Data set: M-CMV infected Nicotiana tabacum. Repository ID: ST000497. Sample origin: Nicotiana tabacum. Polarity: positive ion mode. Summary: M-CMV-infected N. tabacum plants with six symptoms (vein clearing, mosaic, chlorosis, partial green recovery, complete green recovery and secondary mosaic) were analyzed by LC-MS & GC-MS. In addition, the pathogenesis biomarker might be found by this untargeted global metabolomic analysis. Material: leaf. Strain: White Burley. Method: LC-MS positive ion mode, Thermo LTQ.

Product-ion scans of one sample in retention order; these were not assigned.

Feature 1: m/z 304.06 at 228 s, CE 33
mz = [199.13, 285.37, 286.84]
intensity = [19, 3, 100]

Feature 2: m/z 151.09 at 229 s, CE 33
mz = [122.04, 123.09, 124.00, 129.88, 130.98, 131.98, 132.90, 133.98, 148.05, 149.20, 151.05]
intensity = [12, 42, 5, 5, 26, 39, 10, 1, 2, 17, 100]

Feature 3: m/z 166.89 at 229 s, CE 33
mz = [119.99, 120.92, 123.03, 134.92, 138.02, 138.98, 147.91, 149.02, 150.02, 152.92, 167.05]
intensity = [12, 10, 3, 100, 7, 6, 8, 25, 67, 11, 4]

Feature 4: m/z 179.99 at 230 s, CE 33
mz = [132.04, 133.02, 134.07, 151.02, 161.07, 163.04]
intensity = [8, 32, 19, 4, 4, 100]

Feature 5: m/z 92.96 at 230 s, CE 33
mz = [60.78, 93.03]
intensity = [2, 100]

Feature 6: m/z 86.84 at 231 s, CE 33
mz = [68.93, 86.83]
intensity = [1, 100]

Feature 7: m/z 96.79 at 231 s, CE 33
mz = [68.82, 97.03]
intensity = [1, 100]

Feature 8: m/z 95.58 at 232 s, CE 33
mz = [94.93, 95.91]
intensity = [77, 100]

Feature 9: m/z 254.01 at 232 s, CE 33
mz = [149.01, 237.01]
intensity = [4, 100]

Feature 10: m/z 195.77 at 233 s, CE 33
mz = [134.00, 163.11, 164.07, 176.99, 178.08, 181.92]
intensity = [3, 25, 100, 6, 5, 4]

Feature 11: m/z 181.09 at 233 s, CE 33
mz = [132.11, 132.98, 133.95, 135.01, 148.91, 162.00, 162.93, 164.05]
intensity = [4, 66, 100, 23, 6, 5, 28, 3]

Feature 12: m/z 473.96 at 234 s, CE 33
mz = [185.03, 203.16, 212.96, 231.03, 265.17, 279.34, 282.81, 297.28, 301.32, 375.15, 392.55, 393.30, 411.73, 412.39, 413.34, 414.51, 421.21, 427.29, 429.38, 437.02, 441.29, 442.42, 454.48, 455.25, 456.49, 457.38, 458.42, 459.44]
intensity = [11, 11, 9, 21, 14, 7, 10, 10, 10, 33, 30, 61, 10, 25, 22, 7, 7, 20, 8, 7, 13, 10, 30, 24, 34, 100, 24, 13]

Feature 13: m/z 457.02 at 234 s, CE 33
mz = [133.00, 191.20, 209.05, 403.23, 411.30, 421.04, 439.00]
intensity = [6, 47, 22, 5, 4, 27, 100]

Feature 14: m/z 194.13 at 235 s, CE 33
mz = [165.25, 166.11, 167.13]
intensity = [4, 100, 16]

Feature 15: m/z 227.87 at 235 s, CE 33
mz = [209.19, 210.96]
intensity = [5, 100]

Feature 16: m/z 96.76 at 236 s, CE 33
mz = [67.96, 68.89, 96.81]
intensity = [1, 1, 100]

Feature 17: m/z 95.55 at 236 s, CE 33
mz = [94.87, 95.90]
intensity = [93, 100]

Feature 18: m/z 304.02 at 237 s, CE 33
mz = [199.05, 285.23, 286.29, 286.92]
intensity = [22, 30, 22, 100]

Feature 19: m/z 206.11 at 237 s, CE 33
mz = [187.09, 188.92]
intensity = [4, 100]

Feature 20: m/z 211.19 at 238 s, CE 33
mz = [135.01, 149.00, 150.11, 151.12, 153.20, 164.04, 165.07, 166.05, 168.95, 175.06, 177.96, 179.07, 192.06, 193.00, 194.07]
intensity = [3, 100, 5, 3, 4, 7, 6, 6, 4, 5, 40, 11, 25, 69, 11]

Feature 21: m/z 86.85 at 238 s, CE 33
mz = [85.94, 86.91]
intensity = [74, 100]

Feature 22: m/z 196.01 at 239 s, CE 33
mz = [149.12, 150.00, 163.14, 163.91]
intensity = [4, 100, 9, 34]

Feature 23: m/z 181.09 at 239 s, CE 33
mz = [132.03, 133.01, 134.03, 135.15, 148.83, 162.21, 163.08]
intensity = [5, 66, 100, 24, 5, 7, 33]

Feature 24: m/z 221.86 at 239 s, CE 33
mz = [90.69, 145.06, 147.01, 151.17, 159.13, 161.02, 165.02, 175.12, 176.03, 177.11, 178.06, 179.15, 180.10, 184.21, 184.97, 185.92, 188.94, 190.06, 191.07, 193.14, 194.01, 195.06, 203.13, 204.10, 205.04, 206.24, 207.24, 208.11]
intensity = [7, 8, 10, 7, 8, 8, 11, 19, 12, 11, 24, 9, 6, 6, 9, 5, 14, 18, 8, 19, 17, 6, 100, 64, 34, 8, 10, 6]

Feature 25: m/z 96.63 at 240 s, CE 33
mz = [95.90, 96.84]
intensity = [93, 100]

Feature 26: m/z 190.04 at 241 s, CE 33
mz = [155.10, 172.95]
intensity = [5, 100]

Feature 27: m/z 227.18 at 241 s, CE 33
mz = [180.14, 195.05, 196.08, 209.16, 210.19]
intensity = [7, 100, 5, 65, 4]

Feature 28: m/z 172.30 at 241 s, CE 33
mz = [108.95, 136.96, 154.10, 155.07]
intensity = [8, 4, 100, 9]

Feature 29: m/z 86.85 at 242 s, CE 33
mz = [68.89, 86.84]
intensity = [1, 100]

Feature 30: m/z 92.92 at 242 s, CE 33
mz = [60.99, 93.04]
intensity = [1, 100]

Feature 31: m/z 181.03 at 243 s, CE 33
mz = [132.16, 133.08, 134.04, 135.05, 148.93, 162.06, 163.07]
intensity = [6, 65, 100, 19, 4, 5, 25]

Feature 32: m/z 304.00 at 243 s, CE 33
mz = [199.11, 285.25, 286.31, 286.92]
intensity = [22, 4, 15, 100]

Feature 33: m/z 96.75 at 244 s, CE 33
mz = [68.96, 96.97]
intensity = [1, 100]

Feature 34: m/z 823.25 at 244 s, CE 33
mz = [303.41, 506.42, 537.80, 538.41, 611.36, 627.41, 628.36, 629.41, 641.51, 642.71, 643.40, 659.38, 660.37, 661.45, 668.30, 700.21, 773.51, 789.38, 790.55, 791.47, 803.45, 804.44, 805.36]
intensity = [6, 12, 3, 37, 5, 36, 18, 4, 6, 8, 14, 100, 48, 17, 6, 22, 14, 9, 6, 30, 21, 19, 48]

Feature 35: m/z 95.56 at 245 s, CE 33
mz = [94.87, 95.80]
intensity = [85, 100]

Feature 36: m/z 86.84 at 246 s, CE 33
mz = [85.83, 86.89]
intensity = [73, 100]

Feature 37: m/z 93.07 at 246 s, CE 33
mz = [60.88, 74.96, 92.96]
intensity = [4, 1, 100]

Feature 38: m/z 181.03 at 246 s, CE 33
mz = [124.97, 133.07, 134.05, 162.99]
intensity = [3, 4, 7, 100]

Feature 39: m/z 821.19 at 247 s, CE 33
mz = [303.26, 583.46, 627.26, 641.51, 659.30, 789.35, 803.53]
intensity = [6, 5, 45, 23, 100, 7, 30]

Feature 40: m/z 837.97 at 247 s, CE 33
mz = [459.33, 642.55, 643.54, 653.65, 657.25, 674.45, 675.50, 676.63, 680.26, 704.23, 714.53, 749.79, 760.57, 770.38, 791.25, 792.75, 793.68, 794.72, 801.80, 803.33, 804.52, 805.33, 806.47, 807.50, 816.59, 818.43, 819.42, 820.51]
intensity = [10, 25, 31, 11, 28, 24, 54, 12, 11, 18, 100, 27, 9, 9, 14, 10, 13, 14, 10, 29, 60, 89, 23, 12, 13, 39, 42, 29]

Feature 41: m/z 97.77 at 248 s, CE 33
mz = [54.88, 68.94, 97.92]
intensity = [3, 3, 100]

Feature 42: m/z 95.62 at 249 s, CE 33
mz = [82.91, 95.81]
intensity = [1, 100]

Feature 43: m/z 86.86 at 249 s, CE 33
mz = [68.89, 86.80]
intensity = [1, 100]

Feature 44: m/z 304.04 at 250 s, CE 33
mz = [199.10, 285.37, 286.33, 286.99]
intensity = [22, 9, 24, 100]

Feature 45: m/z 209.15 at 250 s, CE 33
mz = [108.94, 123.06, 134.97, 152.91, 173.07, 190.99]
intensity = [29, 6, 14, 13, 7, 100]

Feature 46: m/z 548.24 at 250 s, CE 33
mz = [531.17]
intensity = [100]

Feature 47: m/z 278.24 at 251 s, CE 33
mz = [91.01, 105.03, 116.99, 155.09, 191.07, 233.19, 234.15]
intensity = [13, 14, 16, 10, 11, 100, 18]

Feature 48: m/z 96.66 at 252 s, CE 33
mz = [95.85, 97.00]
intensity = [86, 100]

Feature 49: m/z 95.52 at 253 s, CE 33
mz = [94.83, 95.85]
intensity = [60, 100]

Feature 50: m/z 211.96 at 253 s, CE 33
mz = [194.99]
intensity = [100]

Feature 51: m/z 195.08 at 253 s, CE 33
mz = [133.24, 134.09, 134.96]
intensity = [8, 100, 24]
